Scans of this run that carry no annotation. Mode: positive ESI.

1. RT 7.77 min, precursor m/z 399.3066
(88.038,7) (95.092,10) (97.103,8) (109.100,10) (117.957,7) (145.100,7) (157.100,9) (187.144,11) (215.150,8) (244.883,7) (297.979,7) (326.985,7) (337.995,7) (399.306,100)

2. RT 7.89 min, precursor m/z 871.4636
(109.100,9) (195.001,18) (233.120,13) (256.956,15) (274.968,62) (299.256,100) (300.261,14) (349.005,11) (493.256,10) (573.216,96) (574.222,37) (575.231,21) (642.274,10) (871.467,48)

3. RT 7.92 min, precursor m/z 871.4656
(133.107,7) (195.006,10) (233.127,10) (256.960,11) (274.968,25) (299.256,68) (300.262,21) (475.227,7) (555.208,11) (556.224,11) (573.218,100) (574.219,27) (853.456,8) (871.467,36)

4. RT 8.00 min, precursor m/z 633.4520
(184.079,4) (204.133,4) (305.312,4) (309.106,4) (325.211,4) (326.841,4) (327.229,4) (328.179,4) (344.226,4) (349.268,4) (351.248,8) (352.250,5) (378.340,5) (633.451,100)

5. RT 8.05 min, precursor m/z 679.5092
(305.245,16) (306.248,5) (349.267,7) (351.248,100) (352.254,26)

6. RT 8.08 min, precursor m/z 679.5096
(305.243,14) (349.236,5) (349.268,9) (351.249,100) (352.253,23) (353.258,6) (677.478,3)

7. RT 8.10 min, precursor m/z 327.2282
(81.068,12) (98.065,12) (111.124,12) (131.048,15) (137.129,11) (139.115,13) (149.129,13) (165.115,12) (247.239,15) (281.127,14) (281.303,13) (283.202,16) (285.288,12) (327.228,100)

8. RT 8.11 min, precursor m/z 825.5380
(274.972,3) (351.249,34) (352.253,9) (373.236,4) (441.211,5) (497.276,100) (498.283,22) (498.360,4) (499.289,4)

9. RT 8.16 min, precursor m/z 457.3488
(89.061,9) (121.103,11) (132.092,8) (139.072,8) (159.061,10) (187.082,8) (195.132,8) (249.100,10) (259.288,10) (291.244,8) (292.113,10) (350.222,9) (355.198,10) (457.350,100)

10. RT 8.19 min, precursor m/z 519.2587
(150.016,5) (225.150,6) (233.220,6) (238.062,6) (251.047,22) (307.108,26) (308.112,11) (351.247,7) (363.171,25) (364.176,14) (419.231,15) (420.233,10) (516.438,5) (519.259,100)

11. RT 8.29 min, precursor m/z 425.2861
(85.026,9) (109.105,7) (133.104,8) (134.982,6) (168.003,6) (177.089,6) (192.005,7) (270.121,6) (300.169,7) (301.138,11) (302.132,7) (309.263,7) (324.322,7) (425.287,100)

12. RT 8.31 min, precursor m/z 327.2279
(81.068,11) (93.069,13) (97.100,11) (116.973,11) (133.067,24) (137.919,10) (151.143,12) (202.877,11) (214.110,11) (223.079,11) (238.050,11) (269.240,13) (325.273,11) (327.229,100)

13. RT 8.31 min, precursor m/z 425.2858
(109.100,9) (133.070,8) (174.990,8) (175.105,7) (177.134,7) (185.018,7) (216.180,8) (257.126,7) (301.140,13) (309.078,8) (324.330,7) (377.297,8) (399.109,8) (425.285,100)

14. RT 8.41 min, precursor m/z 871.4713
(227.069,8) (256.953,10) (274.968,52) (275.969,7) (299.257,74) (300.262,14) (301.265,8) (555.207,17) (556.209,8) (573.217,100) (574.221,25) (575.223,9) (853.466,6) (871.470,39)

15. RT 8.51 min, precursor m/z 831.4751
(113.123,9) (155.013,14) (155.098,9) (211.055,8) (284.814,13) (285.249,8) (299.258,100) (300.261,20) (300.295,16) (301.907,9) (367.131,10) (378.336,9) (435.248,11) (829.029,9)

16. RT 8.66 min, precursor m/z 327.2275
(81.070,11) (93.071,12) (96.088,12) (101.069,10) (135.118,13) (145.100,11) (180.170,10) (203.211,10) (213.128,12) (233.902,11) (238.035,12) (253.204,15) (285.187,11) (327.228,100)

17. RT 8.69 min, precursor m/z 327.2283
(81.075,11) (89.069,10) (97.106,13) (109.101,11) (119.083,10) (130.065,15) (135.114,11) (163.146,11) (220.866,11) (221.106,10) (256.021,11) (281.276,12) (325.215,16) (327.226,100)

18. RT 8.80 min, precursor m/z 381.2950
(81.075,50) (93.068,55) (95.087,52) (97.063,100) (100.077,45) (109.101,55) (111.119,59) (135.118,67) (149.131,93) (177.171,45) (303.298,47) (321.319,73) (341.211,47) (381.296,47)

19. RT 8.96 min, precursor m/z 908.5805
(83.083,15) (101.011,18) (114.053,24) (144.067,20) (162.076,66) (207.257,14) (237.221,19) (242.920,14) (311.258,18) (334.085,17) (336.130,16) (575.499,100) (576.506,25) (577.514,29)

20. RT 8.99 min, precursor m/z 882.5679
(133.093,8) (162.076,53) (228.911,8) (237.219,9) (240.886,8) (311.253,23) (328.287,8) (329.317,7) (377.131,8) (412.051,8) (473.159,11) (549.487,100) (550.483,35) (551.491,11)

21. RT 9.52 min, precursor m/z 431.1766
(155.080,3) (178.997,5) (179.120,4) (193.011,3) (249.178,4) (263.120,4) (267.108,4) (287.241,3) (319.049,4) (413.168,4) (415.142,4) (416.158,7) (429.249,4) (431.177,100)

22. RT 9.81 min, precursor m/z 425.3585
(113.108,4) (119.031,5) (120.079,4) (153.168,5) (165.127,4) (177.170,5) (183.052,5) (189.017,5) (203.021,5) (211.141,5) (255.175,4) (295.069,5) (300.223,4) (425.357,100)

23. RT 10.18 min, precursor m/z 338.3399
(93.073,34) (95.084,28) (100.076,26) (114.095,25) (121.100,24) (125.045,26) (135.117,31) (149.131,25) (174.033,25) (196.097,31) (199.151,24) (222.102,43) (239.300,27) (338.338,100)

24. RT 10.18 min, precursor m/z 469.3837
(83.081,7) (84.048,8) (97.051,7) (121.105,6) (151.096,6) (173.137,7) (189.005,7) (225.158,6) (233.132,7) (329.256,7) (424.248,6) (466.529,7) (467.357,9) (469.382,100)

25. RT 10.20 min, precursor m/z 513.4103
(129.096,8) (187.225,7) (193.088,7) (256.260,10) (281.913,6) (318.785,6) (334.099,6) (352.837,6) (398.295,6) (401.833,6) (426.844,6) (469.336,9) (511.386,6) (513.411,100)

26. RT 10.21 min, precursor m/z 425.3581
(93.075,14) (111.046,9) (124.020,10) (126.137,14) (146.920,15) (172.986,13) (182.034,10) (205.085,10) (237.228,11) (311.199,10) (359.206,10) (367.081,12) (423.312,17) (425.356,100)

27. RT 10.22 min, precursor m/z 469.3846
(97.938,4) (112.037,4) (137.064,4) (140.073,5) (177.109,5) (189.007,4) (233.120,5) (295.042,4) (329.167,7) (355.239,5) (422.252,5) (423.331,4) (467.273,6) (469.382,100)

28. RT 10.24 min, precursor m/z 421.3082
(89.065,7) (146.977,5) (149.060,5) (180.993,5) (201.128,6) (211.143,9) (218.977,6) (224.124,5) (251.099,6) (309.183,8) (311.191,5) (365.244,31) (366.246,14) (421.307,100)

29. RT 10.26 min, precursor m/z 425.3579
(97.100,6) (141.022,7) (167.102,6) (266.932,7) (267.107,12) (299.133,7) (310.214,8) (323.110,7) (349.125,7) (364.188,6) (377.211,6) (410.160,6) (423.372,6) (425.360,100)

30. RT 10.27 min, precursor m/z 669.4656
(95.049,13) (190.899,18) (195.982,13) (225.090,13) (250.095,13) (264.153,14) (293.202,12) (322.810,12) (369.177,13) (531.946,14) (622.026,17) (623.046,19) (667.396,61) (669.469,100)

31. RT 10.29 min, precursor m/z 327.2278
(86.026,6) (91.053,6) (128.109,5) (131.080,5) (167.123,6) (173.090,6) (185.123,5) (209.133,6) (211.118,6) (213.055,6) (229.155,6) (295.151,7) (325.212,10) (327.227,100)

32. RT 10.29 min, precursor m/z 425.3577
(95.089,13) (113.059,13) (114.093,12) (134.989,11) (135.125,10) (149.060,11) (165.163,11) (172.093,11) (270.105,11) (271.167,10) (281.146,11) (289.141,11) (301.185,11) (425.355,100)

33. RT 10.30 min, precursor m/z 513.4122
(82.066,5) (112.901,6) (139.950,6) (146.911,5) (173.075,5) (211.142,7) (264.176,6) (318.796,8) (326.829,5) (343.216,10) (404.312,5) (406.781,6) (470.397,6) (513.410,100)

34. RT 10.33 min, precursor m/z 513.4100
(82.944,7) (95.086,9) (159.084,9) (166.089,8) (205.191,8) (211.245,8) (256.267,13) (313.127,8) (342.240,7) (405.043,7) (469.327,10) (506.413,8) (511.394,8) (513.408,100)

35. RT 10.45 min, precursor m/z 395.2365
(80.948,56) (116.978,60) (174.981,58) (184.894,66) (189.003,69) (197.198,60) (211.144,87) (233.126,100) (285.120,70) (298.113,60) (303.223,77) (322.248,83) (349.238,94) (395.240,93)

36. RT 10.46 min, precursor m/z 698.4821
(135.086,13) (137.134,12) (173.149,9) (190.900,11) (214.160,12) (284.268,9) (299.061,12) (328.235,10) (345.199,10) (349.228,10) (425.149,11) (430.296,11) (660.230,11) (698.482,100)

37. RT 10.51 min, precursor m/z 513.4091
(133.102,7) (154.082,7) (181.062,7) (181.089,7) (190.903,10) (211.091,8) (211.150,7) (248.845,8) (288.148,8) (289.077,7) (303.058,7) (321.957,7) (336.815,12) (513.409,100)

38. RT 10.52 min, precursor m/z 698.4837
(80.952,12) (98.102,10) (118.077,10) (119.086,18) (153.062,9) (255.147,10) (291.186,9) (321.240,12) (351.264,9) (362.245,10) (428.161,10) (453.260,9) (696.776,10) (698.484,100)

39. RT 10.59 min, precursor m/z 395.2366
(107.087,41) (117.988,36) (122.060,34) (141.990,39) (149.065,34) (153.020,39) (187.147,33) (211.143,100) (212.142,38) (233.125,43) (301.151,33) (322.248,70) (349.235,38) (395.234,65)

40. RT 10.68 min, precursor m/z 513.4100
(118.085,8) (189.099,7) (209.110,7) (233.123,12) (256.262,13) (257.259,11) (274.796,7) (283.259,13) (287.006,7) (348.056,8) (374.072,7) (398.117,7) (510.402,7) (513.412,100)

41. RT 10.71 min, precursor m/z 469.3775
(130.065,6) (159.008,6) (191.003,6) (238.096,6) (271.148,6) (287.178,15) (295.117,10) (300.172,7) (301.178,6) (329.177,7) (339.172,7) (343.219,7) (400.253,7) (469.382,100)

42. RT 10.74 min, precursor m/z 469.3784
(85.039,7) (109.104,8) (121.100,6) (132.102,10) (132.989,6) (181.049,8) (200.044,6) (244.096,6) (287.172,7) (361.224,6) (381.222,6) (425.293,6) (466.538,8) (469.382,100)

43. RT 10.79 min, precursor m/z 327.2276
(115.964,13) (116.971,7) (192.877,6) (210.884,9) (215.893,11) (217.885,9) (220.866,8) (233.901,9) (238.125,6) (243.875,8) (245.882,10) (261.897,7) (325.214,9) (327.228,100)

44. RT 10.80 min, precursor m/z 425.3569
(116.972,16) (140.993,14) (169.031,16) (173.011,14) (189.005,15) (191.005,14) (199.001,15) (199.028,18) (269.099,14) (329.144,15) (343.188,14) (423.301,16) (423.350,15) (425.359,100)

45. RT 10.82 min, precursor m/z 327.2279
(100.092,8) (126.968,13) (192.873,9) (210.887,9) (215.890,22) (217.882,12) (222.866,10) (231.875,10) (233.900,16) (238.875,13) (243.879,8) (261.891,11) (325.209,20) (327.227,100)

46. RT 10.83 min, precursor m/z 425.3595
(116.985,24) (140.996,15) (156.981,20) (160.987,14) (173.012,14) (174.985,21) (185.011,20) (187.001,15) (189.008,17) (227.056,13) (341.193,14) (377.267,13) (423.269,15) (425.357,100)

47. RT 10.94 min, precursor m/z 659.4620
(211.144,10) (247.246,7) (255.055,7) (297.876,8) (321.241,9) (362.188,7) (411.010,9) (411.841,8) (419.249,15) (427.259,7) (474.271,8) (491.275,9) (558.000,7) (659.460,100)

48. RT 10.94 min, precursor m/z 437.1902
(81.070,10) (126.964,13) (149.026,16) (161.010,10) (162.015,10) (172.984,15) (174.985,15) (175.996,10) (177.012,14) (185.010,14) (199.042,10) (349.192,12) (396.180,10) (437.187,100)

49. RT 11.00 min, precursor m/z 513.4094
(76.898,6) (88.081,8) (146.908,6) (215.018,6) (256.259,14) (260.114,6) (283.252,9) (284.264,6) (287.177,6) (311.339,6) (346.237,6) (469.378,11) (510.327,7) (513.411,100)

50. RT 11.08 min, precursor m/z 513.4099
(178.012,10) (211.098,10) (213.017,7) (251.042,8) (256.265,15) (283.259,21) (309.098,7) (327.224,8) (327.296,7) (343.219,20) (381.804,7) (409.323,8) (416.192,7) (513.410,100)

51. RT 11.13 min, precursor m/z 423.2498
(131.005,67) (153.017,83) (158.993,58) (170.993,92) (172.987,87) (173.010,77) (176.982,74) (186.980,82) (189.003,100) (195.070,70) (199.027,100) (203.022,85) (321.139,87) (341.196,58)

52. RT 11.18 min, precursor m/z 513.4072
(116.975,10) (119.046,9) (121.063,10) (203.024,9) (211.092,9) (233.129,9) (255.061,10) (256.265,20) (283.257,12) (351.243,10) (371.125,9) (429.249,9) (469.378,10) (513.411,100)

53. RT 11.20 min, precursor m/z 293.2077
(74.941,11) (103.126,13) (115.964,100) (116.966,12) (117.959,57) (119.956,31) (126.971,11) (133.978,19) (135.969,20) (178.998,11) (211.944,12) (216.872,12) (229.956,21) (291.275,30)

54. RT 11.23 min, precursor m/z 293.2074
(98.958,17) (99.949,11) (115.964,89) (115.995,10) (117.959,100) (119.957,28) (133.976,12) (135.968,9) (147.043,11) (213.942,24) (233.129,10) (235.893,9) (249.958,12) (264.227,10)

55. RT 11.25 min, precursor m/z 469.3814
(93.075,7) (140.996,6) (183.052,6) (183.188,6) (185.017,10) (189.005,10) (203.803,6) (219.801,7) (239.090,6) (255.080,6) (287.194,6) (423.249,6) (467.533,8) (469.384,100)

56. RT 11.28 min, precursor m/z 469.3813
(84.048,10) (155.963,12) (170.990,11) (175.997,15) (199.022,10) (200.996,13) (203.015,10) (215.029,12) (245.062,16) (262.994,10) (283.136,12) (342.181,10) (466.532,14) (469.384,100)

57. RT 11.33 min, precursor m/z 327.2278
(115.964,18) (126.965,12) (210.886,13) (212.878,9) (215.890,20) (220.870,10) (230.862,10) (233.897,17) (235.891,15) (238.884,12) (243.885,11) (261.892,13) (325.210,14) (327.227,100)

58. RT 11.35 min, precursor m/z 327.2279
(115.963,13) (128.961,10) (193.869,9) (210.883,19) (215.889,19) (230.868,13) (233.899,9) (234.899,11) (238.878,10) (243.887,16) (245.877,13) (261.890,13) (325.215,15) (327.227,100)

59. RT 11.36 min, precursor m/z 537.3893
(100.971,8) (161.025,8) (170.971,9) (217.127,8) (231.058,12) (318.801,10) (325.985,7) (343.244,7) (356.172,9) (363.817,8) (484.281,8) (489.289,7) (535.321,50) (537.393,100)

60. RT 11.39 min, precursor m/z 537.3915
(90.977,10) (243.047,10) (250.938,9) (254.922,9) (262.894,8) (283.265,9) (318.787,16) (327.219,9) (341.187,9) (363.788,9) (417.162,8) (425.247,10) (535.322,40) (537.389,100)

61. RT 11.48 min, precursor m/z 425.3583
(98.980,13) (158.995,17) (167.036,13) (172.993,28) (173.012,14) (174.991,33) (181.051,16) (185.011,16) (186.047,14) (186.999,17) (189.005,28) (281.104,19) (341.196,14) (425.358,100)

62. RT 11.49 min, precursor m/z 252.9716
(115.964,100) (117.960,78) (117.981,10) (118.959,12) (119.952,10) (122.095,10) (122.969,9) (125.962,9) (134.013,9) (135.969,9) (142.070,15) (196.113,11) (212.237,10) (237.137,11)

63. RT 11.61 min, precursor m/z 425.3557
(143.003,16) (156.980,18) (167.039,19) (170.993,19) (173.014,33) (174.987,29) (186.984,15) (187.004,19) (201.047,13) (215.037,20) (215.076,16) (255.084,15) (354.673,15) (425.356,100)

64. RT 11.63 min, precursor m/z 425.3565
(116.971,15) (140.998,16) (142.997,16) (153.021,17) (155.015,24) (157.012,14) (158.990,20) (171.010,15) (174.989,26) (184.986,16) (189.007,20) (191.002,27) (341.197,15) (425.358,100)

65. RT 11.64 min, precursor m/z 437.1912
(128.983,11) (158.994,16) (159.013,11) (163.006,10) (169.071,11) (173.008,10) (174.987,20) (209.058,11) (212.052,11) (315.161,13) (321.136,10) (335.157,11) (393.185,12) (437.188,100)

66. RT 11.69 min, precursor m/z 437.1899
(130.993,11) (158.975,12) (179.064,11) (181.161,14) (185.990,11) (198.997,17) (200.243,12) (249.080,10) (274.167,10) (301.132,11) (324.100,11) (435.266,11) (435.326,15) (437.193,100)

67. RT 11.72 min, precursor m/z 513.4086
(151.145,10) (152.998,9) (176.066,9) (217.086,10) (256.265,15) (257.270,14) (275.287,8) (283.259,22) (284.284,10) (312.314,9) (339.183,8) (343.219,15) (375.233,15) (513.411,100)

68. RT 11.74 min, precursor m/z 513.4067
(89.061,15) (140.075,10) (149.058,10) (172.006,11) (193.093,13) (238.105,11) (243.949,10) (256.263,11) (282.243,13) (283.260,17) (290.799,10) (365.167,10) (388.043,10) (513.409,100)

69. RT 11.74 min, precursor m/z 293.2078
(74.942,14) (97.954,10) (115.963,100) (116.969,10) (117.958,47) (117.983,10) (119.957,17) (133.978,17) (157.104,9) (211.945,17) (229.954,30) (238.103,10) (247.961,14) (252.972,9)

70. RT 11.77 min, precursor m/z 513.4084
(177.048,7) (218.917,8) (238.900,7) (246.081,7) (256.261,18) (283.264,16) (284.317,7) (309.146,7) (343.214,11) (389.250,7) (430.093,7) (469.375,9) (511.336,7) (513.407,100)

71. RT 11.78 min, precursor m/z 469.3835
(90.977,10) (140.066,9) (141.029,9) (142.938,10) (182.050,9) (199.028,9) (211.176,9) (253.056,10) (291.026,9) (331.365,9) (339.175,12) (375.252,12) (466.529,10) (469.385,100)

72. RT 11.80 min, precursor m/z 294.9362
(98.962,11) (106.075,10) (115.963,100) (117.959,65) (118.964,9) (119.956,18) (122.099,11) (125.958,15) (126.964,15) (133.974,16) (137.096,11) (211.947,27) (213.938,15) (247.969,20)

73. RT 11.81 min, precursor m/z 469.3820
(157.016,9) (177.128,10) (181.051,9) (184.040,10) (188.072,9) (199.027,8) (261.083,9) (324.332,9) (339.178,9) (341.176,21) (429.249,8) (466.534,13) (467.341,9) (469.383,100)

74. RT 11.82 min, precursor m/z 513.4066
(152.084,10) (182.061,12) (184.977,11) (235.117,10) (240.916,10) (256.266,31) (283.261,17) (296.220,10) (313.161,10) (369.120,10) (443.315,11) (473.246,10) (476.031,11) (513.409,100)

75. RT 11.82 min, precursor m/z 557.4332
(203.043,12) (233.079,24) (233.122,13) (242.242,13) (255.089,13) (263.078,12) (323.041,12) (329.237,13) (343.217,14) (355.260,12) (388.117,13) (413.207,17) (450.272,12) (557.432,100)

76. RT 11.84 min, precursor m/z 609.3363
(83.005,13) (102.097,15) (250.195,15) (261.044,17) (267.036,14) (288.087,13) (297.131,14) (316.187,15) (341.060,13) (351.267,14) (365.125,21) (375.133,14) (402.152,13) (609.339,100)

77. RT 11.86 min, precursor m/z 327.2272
(98.963,12) (115.964,16) (116.971,10) (210.884,18) (215.888,12) (217.884,12) (220.864,17) (228.891,9) (230.869,8) (233.899,15) (243.885,10) (263.893,9) (325.213,23) (327.226,100)

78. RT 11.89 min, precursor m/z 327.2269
(115.964,11) (175.115,9) (186.980,9) (215.889,25) (217.882,11) (232.875,9) (233.900,11) (235.898,10) (243.885,20) (244.894,9) (251.909,11) (263.891,11) (325.239,10) (327.227,100)

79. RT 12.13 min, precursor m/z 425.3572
(53.918,17) (115.958,18) (155.009,19) (170.992,21) (173.012,26) (174.994,28) (181.054,20) (185.007,22) (187.021,14) (189.005,20) (201.044,15) (359.209,16) (423.203,16) (425.357,100)

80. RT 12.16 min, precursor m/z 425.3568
(116.967,19) (158.989,16) (173.009,18) (174.991,49) (176.969,13) (189.000,19) (199.022,20) (213.033,14) (303.223,14) (313.052,14) (341.200,15) (342.195,16) (361.964,18) (425.357,100)

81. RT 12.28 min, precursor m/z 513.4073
(101.109,12) (175.950,10) (184.969,10) (200.032,11) (229.229,11) (256.259,16) (257.261,18) (283.260,17) (284.262,11) (355.262,15) (371.120,11) (445.066,10) (511.387,17) (513.407,100)

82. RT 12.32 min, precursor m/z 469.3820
(103.053,10) (169.035,13) (174.986,10) (177.016,10) (187.016,9) (190.001,9) (203.016,14) (205.019,9) (257.038,10) (301.263,11) (335.167,12) (421.198,14) (466.534,16) (469.382,100)

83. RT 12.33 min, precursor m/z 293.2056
(115.963,100) (117.959,79) (119.955,7) (125.964,7) (133.974,20) (154.973,7) (184.990,9) (198.862,13) (211.944,18) (229.958,15) (238.064,7) (247.965,10) (291.219,7) (291.256,11)

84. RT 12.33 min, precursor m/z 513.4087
(88.071,10) (102.089,10) (109.102,10) (177.096,11) (211.031,10) (217.051,10) (233.072,10) (256.259,20) (274.272,11) (283.257,27) (319.222,9) (344.212,10) (381.294,9) (513.407,100)

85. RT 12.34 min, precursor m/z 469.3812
(90.977,10) (166.996,6) (168.887,6) (170.995,6) (176.066,6) (184.985,12) (187.006,7) (199.020,7) (254.001,6) (286.157,6) (291.128,5) (341.182,6) (427.257,6) (469.383,100)

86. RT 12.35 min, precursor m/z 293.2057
(115.963,100) (116.976,9) (117.960,35) (119.953,26) (126.968,9) (133.974,16) (167.004,9) (178.989,9) (195.098,9) (203.176,10) (229.957,18) (247.211,9) (265.138,9) (291.264,16)

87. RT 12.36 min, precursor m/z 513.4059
(130.164,8) (190.895,8) (228.231,17) (233.075,9) (283.263,13) (327.227,10) (349.176,8) (357.192,7) (363.069,7) (401.211,10) (409.201,7) (422.178,7) (426.834,10) (513.407,100)

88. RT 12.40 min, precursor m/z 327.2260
(115.964,19) (126.971,10) (186.212,8) (192.870,15) (210.880,13) (212.886,11) (220.867,9) (228.896,13) (233.896,13) (235.895,8) (240.872,8) (243.880,14) (325.210,20) (327.227,100)

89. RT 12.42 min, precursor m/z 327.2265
(197.091,6) (210.887,10) (212.880,6) (215.887,14) (228.896,10) (230.865,12) (233.898,9) (238.877,6) (240.874,6) (245.878,6) (261.894,7) (263.886,7) (325.209,14) (327.226,100)

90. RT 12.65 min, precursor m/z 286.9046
(115.964,42) (116.973,69) (117.958,64) (133.974,40) (192.873,100) (194.870,50) (202.868,37) (210.884,60) (212.878,57) (228.894,33) (231.866,41) (233.897,47) (235.889,44) (285.218,35)

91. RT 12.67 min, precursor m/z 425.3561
(170.990,14) (175.002,24) (177.988,13) (185.012,16) (187.023,15) (189.001,15) (191.001,16) (198.992,13) (199.021,16) (260.071,11) (301.139,11) (341.189,18) (423.184,14) (425.355,100)

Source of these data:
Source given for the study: environmental samples
Mass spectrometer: maXis
Preparation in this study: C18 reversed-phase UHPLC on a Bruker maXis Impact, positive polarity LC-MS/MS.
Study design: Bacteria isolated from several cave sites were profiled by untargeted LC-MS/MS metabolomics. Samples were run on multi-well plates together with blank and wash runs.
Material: bacterial isolate
Setting: cave
Title: Cave Bacteria Metabolic Profiling
MassIVE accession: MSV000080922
